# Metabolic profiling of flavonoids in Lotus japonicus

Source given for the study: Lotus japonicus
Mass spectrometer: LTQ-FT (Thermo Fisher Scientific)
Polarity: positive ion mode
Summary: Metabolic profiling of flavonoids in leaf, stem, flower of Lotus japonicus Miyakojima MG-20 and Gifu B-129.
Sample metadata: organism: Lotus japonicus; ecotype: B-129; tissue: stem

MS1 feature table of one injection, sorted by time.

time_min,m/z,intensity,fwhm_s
52.58,819.007,1.3e5,7
52.58,484.989,2.8e4,7
52.58,532.291,2.1e4,8
52.60,1123.684,2.5e4,34
52.63,924.918,2.4e4,47
52.63,1163.624,2.1e4,7
52.65,812.999,1.4e5,14
52.65,308.002,1.2e5,6
52.65,309.999,9.3e4,4
52.65,376.040,9.0e4,6
52.65,820.987,6.0e4,17
52.65,819.994,5.9e4,17
52.65,816.969,2.5e4,10
52.66,304.643,2.5e4,13
52.68,378.037,8.5e4,6
52.68,481.991,6.2e4,13
52.71,531.280,1.1e5,14
52.71,479.993,4.5e4,13
52.71,311.997,3.5e4,12
52.71,380.035,2.7e4,14
52.71,810.898,2.2e4,20
52.73,674.137,7.9e4,14
52.76,310.000,1.1e5,8
52.76,376.041,8.6e4,8
52.76,814.974,2.3e4,12
52.76,540.618,2.1e4,9
52.78,842.384,2.5e4,33
52.80,816.960,2.3e4,6
52.83,1101.707,9.1e4,9
52.83,676.129,2.6e4,7
52.85,609.268,3.1e4,4
52.85,814.965,2.3e4,6
52.90,308.003,1.2e5,18
52.90,309.999,1.1e5,7
52.90,481.991,6.3e4,15
52.90,304.644,2.5e4,33
52.90,540.618,2.2e4,6
52.92,484.982,3.7e4,16
52.92,483.988,2.9e4,29
52.93,841.385,3.6e4,15
